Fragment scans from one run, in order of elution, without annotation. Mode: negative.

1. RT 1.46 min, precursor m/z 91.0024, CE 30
data = [
    (57.3495, 91),
    (67.3910, 100),
    (70.4396, 80)
]

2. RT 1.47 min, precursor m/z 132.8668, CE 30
data = [
    (59.0728, 1),
    (71.0127, 1),
    (115.0026, 4),
    (127.8665, 1),
    (132.8668, 100)
]

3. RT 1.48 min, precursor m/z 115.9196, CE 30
data = [
    (51.4413, 18),
    (60.2781, 18),
    (99.9243, 22),
    (115.9196, 100)
]

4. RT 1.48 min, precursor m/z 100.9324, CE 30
data = [
    (59.0124, 2),
    (73.0281, 4),
    (100.9324, 100)
]

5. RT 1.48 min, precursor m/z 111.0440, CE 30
data = [
    (58.9867, 19),
    (83.0125, 37),
    (111.0440, 100)
]

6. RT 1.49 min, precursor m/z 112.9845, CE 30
data = [
    (68.9944, 100),
    (76.0421, 3),
    (85.0282, 5)
]

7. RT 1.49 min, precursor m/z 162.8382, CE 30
data = [
    (61.9870, 9),
    (162.8383, 100)
]

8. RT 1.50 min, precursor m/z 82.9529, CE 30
data = [
    (66.9579, 7),
    (82.9529, 100)
]

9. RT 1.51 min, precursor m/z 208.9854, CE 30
data = [
    (51.0577, 67),
    (139.9582, 87),
    (142.9980, 100),
    (156.0412, 87),
    (208.9860, 98)
]

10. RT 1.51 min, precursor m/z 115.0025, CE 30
data = [
    (70.9348, 9),
    (71.0126, 100),
    (97.9302, 10),
    (102.0458, 8),
    (115.0020, 10)
]

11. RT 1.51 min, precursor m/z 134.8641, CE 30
data = [
    (78.8884, 1),
    (126.9802, 1),
    (134.8643, 100)
]

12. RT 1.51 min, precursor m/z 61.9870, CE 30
data = [
    (61.9870, 100)
]

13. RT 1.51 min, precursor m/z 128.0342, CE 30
data = [
    (128.0343, 100)
]

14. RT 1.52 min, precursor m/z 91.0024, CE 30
data = [
    (51.2340, 100)
]

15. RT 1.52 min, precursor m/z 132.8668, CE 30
data = [
    (71.0127, 2),
    (115.0028, 5),
    (132.8668, 100)
]

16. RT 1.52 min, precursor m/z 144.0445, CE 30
data = [
    (143.8643, 1),
    (144.0445, 100)
]

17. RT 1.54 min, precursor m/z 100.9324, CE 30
data = [
    (53.0455, 1),
    (57.0333, 6),
    (59.0126, 2),
    (73.0284, 3),
    (100.9324, 100)
]

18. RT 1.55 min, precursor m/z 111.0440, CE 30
data = [
    (65.5770, 52),
    (70.9790, 54),
    (74.0801, 52),
    (85.4443, 65),
    (111.0438, 100)
]

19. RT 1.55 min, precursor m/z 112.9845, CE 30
data = [
    (53.0860, 10),
    (68.9945, 100)
]

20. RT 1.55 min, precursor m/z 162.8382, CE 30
data = [
    (61.9871, 11),
    (89.0236, 1),
    (122.1259, 1),
    (162.8383, 100)
]

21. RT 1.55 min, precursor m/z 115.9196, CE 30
data = [
    (55.7470, 18),
    (56.2726, 18),
    (56.4069, 18),
    (115.9198, 100)
]

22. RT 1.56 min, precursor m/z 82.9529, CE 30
data = [
    (66.9579, 7),
    (82.9529, 100)
]

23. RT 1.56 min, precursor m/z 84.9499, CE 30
data = [
    (68.9549, 8),
    (84.9500, 100)
]

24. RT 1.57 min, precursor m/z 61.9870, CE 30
data = [
    (61.9870, 100)
]

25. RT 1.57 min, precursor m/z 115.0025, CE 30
data = [
    (55.8343, 3),
    (56.6125, 3),
    (71.0125, 100),
    (71.1886, 3),
    (89.6992, 3),
    (106.7591, 3),
    (115.0022, 5)
]

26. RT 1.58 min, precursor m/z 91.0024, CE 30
data = [
    (65.9194, 94),
    (67.8515, 100),
    (79.2921, 95)
]

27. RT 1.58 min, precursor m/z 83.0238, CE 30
data = [
    (66.9579, 69),
    (83.0238, 100)
]

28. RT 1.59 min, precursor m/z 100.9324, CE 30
data = [
    (59.0125, 2),
    (73.0281, 5),
    (74.9139, 1),
    (96.9725, 1),
    (100.9323, 100)
]

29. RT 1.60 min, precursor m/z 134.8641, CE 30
data = [
    (82.9939, 1),
    (134.8643, 100)
]

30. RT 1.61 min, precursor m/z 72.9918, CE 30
data = [
    (51.5048, 5),
    (57.9059, 5),
    (72.9918, 100)
]

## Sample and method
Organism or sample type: Arabidopsis thaliana
Acquired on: Thermo Q Exactive HF hybrid Orbitrap
Material: plant tissue
Method: HILIC amide, negative mode
Title: Arabidopsis Nit1 knockout metabolomics
